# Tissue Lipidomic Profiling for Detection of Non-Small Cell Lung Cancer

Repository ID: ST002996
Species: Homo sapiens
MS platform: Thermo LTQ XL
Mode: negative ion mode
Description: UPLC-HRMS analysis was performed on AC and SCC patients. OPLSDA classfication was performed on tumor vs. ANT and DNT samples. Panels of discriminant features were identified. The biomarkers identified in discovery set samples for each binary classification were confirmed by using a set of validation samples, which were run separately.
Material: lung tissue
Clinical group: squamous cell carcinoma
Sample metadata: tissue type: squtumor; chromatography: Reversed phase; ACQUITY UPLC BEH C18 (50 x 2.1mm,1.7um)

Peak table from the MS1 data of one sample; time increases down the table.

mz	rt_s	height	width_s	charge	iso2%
926.5933	320	3.2e5	12	-	-
810.5205	320	2.9e5	6	-	-
135.0188	320	2.7e5	39	-	-
322.0830	320	1.9e5	17	-	-
295.0839	320	1.8e5	19	-	-
583.4687	320	1.6e5	7	-	-
159.0189	320	1.3e5	27	-	-
182.8607	320	1.3e5	21	-	-
129.0544	320	1.2e5	8	-	-
281.0682	320	9.5e4	15	-	-
213.0771	320	6.5e4	28	-	-
248.0821	321	3.7e5	20	-	-
766.5395	321	2.5e5	10	-	-
174.8600	321	1.9e5	25	-	-
213.0411	321	1.1e5	37	-	-
193.0510	321	1.1e5	21	-	-
289.0371	321	1.0e5	15	-	-
144.0654	321	8.3e4	36	-	-
240.9264	321	7.5e4	34	-	-
279.0529	323	4.2e5	30	-	-
121.0030	323	1.8e5	39	-	-
459.0599	323	1.5e5	36	-	-
216.0126	323	1.4e5	34	-	-
173.0347	323	1.0e5	29	-	-
172.0143	323	6.3e4	21	-	-
199.0617	324	1.2e5	35	-	-
199.0251	324	1.1e5	17	-	-
136.0028	324	9.2e4	28	-	-
666.0598	324	8.8e4	17	-	-
224.0572	324	8.6e4	31	-	-
135.0551	324	8.3e4	31	-	-
125.0231	324	8.0e4	34	-	-
153.0294	324	7.7e4	32	-	-
293.1048	324	6.4e4	9	-	-
1111.6210	325	2.3e5	12	1	-
786.5389	325	1.8e5	17	-	-
978.6021	325	1.7e5	13	-	-
147.0295	325	1.4e5	13	-	-
211.8495	325	1.0e5	10	-	-
279.0734	325	9.2e4	13	-	-
947.3856	325	8.5e4	8	-	-
355.1054	325	8.2e4	15	-	-
110.0233	325	8.1e4	72	-	-
162.0186	326	2.3e5	55	-	-
788.5205	326	1.9e5	12	-	-
715.4765	326	1.4e5	11	-	-
216.0408	326	7.9e4	27	-	-
255.8438	326	7.6e4	17	-	-
678.3969	326	7.0e4	7	-	-
135.0300	328	3.5e5	171	-	-
189.0409	328	1.3e5	32	-	-
164.9932	328	8.8e4	21	-	-
236.1049	328	6.7e4	10	-	-
226.8007	330	4.4e5	37	-	-
977.5981	330	2.9e5	14	-	-
613.4802	330	1.3e5	12	-	-
1087.6203	330	1.2e5	18	-	-
215.8371	330	9.5e4	19	-	-
895.5359	330	9.1e4	12	-	-
220.0621	330	6.3e4	40	-	-
784.5503	330	6.3e4	9	-	-
124.0391	330	5.7e4	8	-	-
204.0408	330	5.6e4	15	-	-
229.0362	330	4.9e4	14	-	-
838.5620	331	3.0e5	18	1	-
316.7392	331	2.8e5	15	-	-
318.7372	331	1.6e5	12	-	-
156.0556	331	1.4e5	38	-	-
1137.6345	331	1.4e5	11	-	-
118.0397	331	1.2e5	39	-	-
532.9254	331	8.7e4	31	-	-
208.0256	331	6.5e4	28	-	-
169.0397	331	6.4e4	13	-	-
763.5615	332	2.5e5	16	1	-
868.5346	332	1.1e5	25	-	-
120.0554	332	1.0e5	34	-	-
123.0187	332	1.0e5	34	-	-
936.5727	332	6.2e4	6	-	-
146.0448	332	5.7e4	15	-	-
255.2327	332	5.2e4	11	-	-
367.2642	334	8.7e4	28	-	-
229.0250	334	8.7e4	40	-	-
104.0240	334	4.8e4	16	-	-
130.0398	335	2.5e5	44	-	-
228.7982	335	1.0e5	25	-	-
226.0364	335	9.9e4	39	-	-
195.0304	335	9.5e4	46	-	-
342.1296	335	6.9e4	18	-	-
927.5857	336	3.5e5	36	1	19
163.9071	336	1.7e5	26	-	-
147.0300	336	1.3e5	11	-	-
171.0665	336	1.2e5	35	-	-
125.8989	336	1.1e5	21	-	-
207.0503	336	1.0e5	37	-	-
855.5863	336	1.0e5	18	-	-
803.5557	336	8.8e4	21	-	-
232.9880	336	8.5e4	29	-	-
191.1069	336	8.2e4	38	-	-
170.0461	336	8.1e4	32	-	-
179.0453	336	6.2e4	17	-	-
162.0662	336	6.1e4	26	-	-
277.0734	336	5.7e4	12	-	-
217.0361	336	5.6e4	11	-	-
151.0389	336	5.4e4	17	-	-
221.0822	336	5.4e4	23	-	-
123.9007	338	2.6e5	32	-	-
834.5668	338	1.8e5	23	1	-
143.0352	338	1.8e5	38	-	-
301.0849	338	1.5e5	18	-	-
867.5469	338	1.0e5	20	-	-
183.0666	338	1.0e5	38	-	-
165.9050	338	9.7e4	25	-	-
776.5358	338	9.0e4	10	-	-
150.0185	338	6.1e4	32	-	-
695.4846	338	5.4e4	15	-	-
918.5477	340	2.2e5	17	1	25
136.0504	340	1.2e5	39	-	-
185.0347	340	8.9e4	77	-	-
198.0301	340	7.6e4	34	-	-
263.0577	340	5.2e4	16	-	-
143.0702	340	5.1e4	8	-	-
225.0124	341	2.4e5	17	-	-
790.5431	341	1.6e5	14	1	-
166.0401	341	9.7e4	66	-	-
184.0618	341	9.1e4	37	-	-
196.0621	341	8.5e4	25	-	-
175.0609	341	8.3e4	62	-	-
894.5878	341	8.1e4	15	-	-
185.0815	341	7.7e4	15	-	-
159.0553	341	7.4e4	28	-	-
180.9723	341	7.1e4	46	-	-
168.0558	341	7.0e4	16	-	-
225.0776	341	6.5e4	16	-	-
767.5437	341	6.4e4	11	-	-
289.0726	342	1.6e5	19	-	-
239.0282	342	1.4e5	18	-	-
233.1543	342	8.0e4	22	-	-
864.5779	342	7.9e4	11	-	-
209.0661	342	6.8e4	34	-	-
297.2435	342	5.9e4	15	-	-
160.9982	342	5.2e4	17	-	-
262.0734	342	4.8e4	11	-	-
109.0393	343	2.1e5	30	-	-
160.0506	343	2.1e5	43	-	-
145.0510	343	1.7e5	26	-	-
260.0580	343	1.6e5	31	-	-
840.5321	343	1.4e5	11	1	-
106.0397	343	1.4e5	35	-	-
808.5513	343	1.3e5	16	-	-
145.0396	343	1.1e5	34	-	-
154.0399	343	1.0e5	32	-	-
211.0254	343	9.1e4	38	-	-
134.0460	343	8.0e4	25	-	-
210.0413	343	7.4e4	32	-	-
299.9191	343	6.6e4	28	-	-
191.0354	343	5.5e4	23	-	-
134.0347	345	2.6e5	40	-	-
953.5988	345	2.4e5	12	1	-
148.0505	345	1.8e5	40	-	-
144.0555	345	1.6e5	38	-	-
149.0345	345	1.5e5	36	-	-
1175.7777	345	1.4e5	12	1	-
182.0461	345	1.4e5	35	-	-
164.0456	345	9.0e4	29	-	-
260.9832	345	7.7e4	36	-	-
170.0715	345	6.9e4	30	-	-
126.0184	345	6.4e4	23	-	-
156.0302	345	6.3e4	10	-	-
208.0510	345	6.2e4	27	-	-
238.0731	345	5.2e4	19	-	-
121.0394	346	3.1e5	40	-	-
142.0399	346	2.1e5	41	-	-
147.0299	346	1.0e5	9	-	-
369.1210	346	7.9e4	17	-	-
100.2897	346	7.6e4	18	-	-
158.0713	346	7.0e4	29	-	-
208.0621	346	7.0e4	21	-	-
239.0572	346	6.9e4	23	-	-
218.0464	346	6.2e4	11	-	-
214.0252	346	5.0e4	9	-	-
214.0616	346	4.6e4	11	-	-
836.5831	348	3.5e5	13	1	-
138.0184	348	1.9e5	44	-	-
147.0552	348	9.8e4	27	-	-
152.0342	348	9.7e4	25	-	-
145.0032	348	7.4e4	29	-	-
666.0598	348	7.0e4	9	-	-
274.0737	348	5.9e4	8	-	-
100.2879	348	5.9e4	17	-	-
206.0464	348	5.1e4	27	-	-
814.5638	349	2.5e5	25	-	-
928.6075	349	1.4e5	15	-	-
196.0508	349	9.0e4	34	-	-
224.0460	349	6.0e4	11	-	-
113.9875	351	1.8e5	24	-	-
101.0230	351	8.6e4	65	-	-
266.0881	351	6.6e4	8	-	-
666.4938	351	6.1e4	7	-	-
508.4728	352	1.6e5	11	-	-
636.3865	352	1.3e5	10	-	-
183.0750	352	8.8e4	50	-	-
598.5060	352	6.6e4	9	-	-
193.0345	352	6.5e4	20	-	-
269.2123	352	5.8e4	16	-	-
139.9977	352	4.8e4	15	-	-
1068.6696	353	3.3e5	19	1	29
593.4905	353	1.6e5	12	-	-
795.5582	353	8.3e4	12	-	-
832.5131	353	7.8e4	8	-	-
136.0392	353	4.9e4	7	-	-
737.5375	354	3.6e5	14	-	-
791.5929	354	3.5e5	11	1	-
764.5572	354	3.3e5	11	-	-
862.5437	354	2.6e5	15	-	-
709.4829	354	1.0e5	18	-	-
186.8930	356	1.6e5	12	-	-
792.5192	356	1.2e5	11	-	-
794.5054	356	1.0e5	9	-	-
187.1438	356	8.9e4	12	-	-
724.4925	356	8.0e4	17	-	-
737.5001	356	7.2e4	11	-	-
744.4981	358	2.6e5	18	-	-
690.5095	358	1.9e5	10	1	-
810.5664	358	1.8e5	11	-	-
766.5038	358	1.4e5	9	1	-
684.5031	358	1.1e5	11	-	-
1089.6837	358	7.8e4	13	-	-
818.5159	359	2.1e5	8	-	-
765.5602	359	1.8e5	12	-	-
794.5569	359	1.5e5	14	-	-
738.5415	359	1.3e5	14	-	-
193.3851	359	8.3e4	11	-	-
712.4929	360	4.2e5	18	1	-
897.5499	360	3.0e5	10	1	-
820.5721	360	1.6e5	10	-	-
149.0233	360	7.9e4	19	-	-
113.0230	360	6.5e4	16	-	-
707.4870	362	3.8e5	9	1	-
835.5308	362	3.6e5	11	-	-
732.4980	362	3.2e5	11	-	-
945.5912	362	1.4e5	20	-	-
662.4023	362	1.3e5	6	-	-
132.0289	362	9.9e4	24	-	-
112.9809	362	6.8e4	29	-	-
619.5062	363	5.2e5	7	1	-
534.4882	363	2.3e5	10	1	-
233.1544	363	9.8e4	18	-	-
234.0665	363	9.7e4	26	-	-
196.9098	363	7.4e4	19	-	-
195.0667	363	6.7e4	42	-	-
297.2435	363	5.6e4	10	-	-
133.0129	364	5.2e5	11	-	-
235.0626	364	2.5e5	32	-	-
146.0447	364	9.4e4	19	-	-
826.6445	366	4.6e5	15	-	-
870.5922	366	3.0e5	18	1	22
944.5891	366	2.1e5	20	-	-
826.4576	366	1.9e5	14	-	-
826.4359	366	1.0e5	11	-	-
733.5030	368	3.3e5	19	1	-
760.5588	368	2.0e5	10	-	-
206.6419	368	2.0e5	17	-	-
773.5771	368	1.4e5	14	-	-
187.0411	368	9.5e4	17	-	-
303.2329	368	7.9e4	47	-	-
827.2092	368	6.9e4	10	-	-
816.5288	369	3.3e5	17	1	49
194.0464	369	1.9e5	34	-	-
117.0193	369	1.1e5	16	-	-
196.0620	369	9.3e4	26	-	-
196.0509	369	8.0e4	39	-	-
176.0343	369	4.7e4	14	-	-
199.0617	370	1.0e5	20	-	-
206.8926	370	1.0e5	17	-	-
674.5143	370	9.7e4	11	-	-
827.4957	370	9.3e4	14	-	-
163.0503	370	9.2e4	19	-	-
192.0305	370	7.9e4	17	-	-
198.0301	370	7.9e4	23	-	-
139.0137	370	7.6e4	28	-	-
198.0665	370	7.0e4	55	-	-
226.0363	370	6.4e4	7	-	-
165.0402	370	6.3e4	17	-	-
149.9934	370	6.0e4	25	-	-
125.8987	370	5.2e4	38	-	-
208.0510	370	4.9e4	7	-	-
141.0195	371	4.3e5	14	-	-
779.5542	371	2.8e5	27	1	-
167.0353	371	2.3e5	34	-	-
896.6024	371	1.5e5	13	-	-
716.5238	371	1.3e5	28	-	-
150.0297	371	1.2e5	15	-	-
211.0618	371	8.4e4	23	-	-
761.5613	371	7.4e4	17	-	-
210.0303	371	7.4e4	19	-	-
275.0401	371	6.4e4	22	-	-
847.5338	373	2.0e5	11	-	-
162.0298	373	1.1e5	22	-	-
205.0514	373	1.0e5	40	-	-
971.6065	373	7.2e4	8	-	-
213.1457	373	6.9e4	11	-	-
239.0574	373	6.6e4	27	-	-
189.0297	373	6.2e4	35	-	-
274.0736	373	5.7e4	21	-	-
248.9603	373	5.3e4	26	-	-
920.5632	375	2.5e5	12	1	-
792.5566	375	1.6e5	20	1	-
842.5476	375	1.3e5	13	-	-
685.4824	375	8.9e4	10	-	-
131.0701	375	5.9e4	10	-	-
210.8835	375	5.2e4	13	-	-
117.0543	375	4.7e4	17	-	-
783.5191	376	1.1e5	12	-	-
187.0616	376	9.7e4	32	-	-
897.6052	376	8.4e4	11	-	-
179.0351	376	8.1e4	56	-	-
698.4996	376	7.5e4	9	-	-
184.0619	376	7.1e4	22	-	-
207.0670	376	6.9e4	32	-	-
123.0187	376	6.1e4	30	-	-
301.0847	376	6.0e4	18	-	-
150.0188	376	5.8e4	28	-	-
248.9731	376	5.0e4	12	-	-
131.0352	377	2.3e5	29	-	-
101.0628	377	8.9e4	20	-	-
175.0250	377	7.3e4	36	-	-
168.0558	377	6.0e4	21	-	-
101.1741	377	5.6e4	19	-	-
210.0779	377	5.1e4	12	-	-
196.0254	377	4.9e4	14	-	-
149.0232	377	4.8e4	18	-	-
970.6038	379	9.4e4	13	-	-
237.0413	379	7.0e4	32	-	-
215.0569	379	6.9e4	20	-	-
206.0465	379	5.7e4	29	-	-
248.0287	379	5.6e4	17	-	-
164.0455	379	5.4e4	14	-	-
313.2387	379	5.2e4	14	-	-
221.0242	379	5.0e4	19	-	-
189.0073	379	4.9e4	20	-	-
700.9081	379	4.7e4	10	-	-
204.0296	379	4.7e4	19	-	-
133.0129	380	5.6e5	7	-	-
141.0195	380	4.8e5	19	-	-
928.6069	380	1.6e5	22	-	-
160.0142	380	1.1e5	44	-	-
154.0399	380	1.1e5	37	-	-
289.0555	380	8.9e4	27	-	-
236.0573	380	7.4e4	63	-	-
180.0300	380	5.3e4	12	-	-
101.1726	380	5.3e4	9	-	-
660.5172	381	1.9e5	18	-	-
700.5303	381	1.1e5	10	-	-
189.0409	381	8.1e4	34	-	-
803.4999	381	7.6e4	10	-	-
191.0354	381	7.6e4	29	-	-
946.5801	381	7.4e4	6	-	-
234.0417	381	7.4e4	19	-	-
209.0661	381	6.2e4	32	-	-
101.0611	381	5.8e4	19	-	-
117.0191	382	1.2e5	12	-	-
1179.7388	382	9.8e4	18	1	-
834.4486	382	8.7e4	8	-	-
606.5106	382	7.5e4	29	1	-
201.0409	382	7.2e4	36	-	-
846.5879	384	2.5e5	15	1	-
792.5302	384	2.0e5	18	1	72
224.0574	384	8.5e4	4	-	-
200.8926	384	6.5e4	12	-	-
194.0352	384	6.2e4	35	-	-
870.5488	386	5.4e5	17	1	-
659.5140	386	4.5e5	18	-	-
759.5206	386	3.6e5	15	-	-
860.5825	386	2.3e5	18	1	-
200.6417	386	1.3e5	17	-	-
103.0386	386	7.0e4	19	-	-
148.0141	386	6.2e4	21	-	-
814.5378	387	3.7e5	31	-	-
145.0507	387	1.3e5	31	-	-
624.4824	387	1.1e5	11	-	-
117.0190	387	8.7e4	18	-	-
205.0348	387	8.1e4	37	-	-
136.8618	387	6.0e4	31	-	-
848.5458	388	3.0e5	12	-	-
107.0237	388	2.9e5	35	-	-
229.0249	388	9.5e4	17	-	-
532.9256	388	8.3e4	37	-	-
217.0155	388	7.8e4	23	-	-
136.0504	388	7.8e4	25	-	-
113.0230	388	7.3e4	11	-	-
280.0926	388	6.5e4	20	-	-
204.0407	388	5.8e4	15	-	-
269.2121	388	5.3e4	13	-	-
160.9982	388	5.0e4	19	-	-
139.0024	388	4.8e4	11	-	-
825.5650	390	4.7e5	24	-	-
849.5676	390	4.1e5	16	-	-
743.5418	390	3.1e5	19	-	-
698.5580	390	1.5e5	12	-	-
764.5476	390	1.4e5	10	-	-
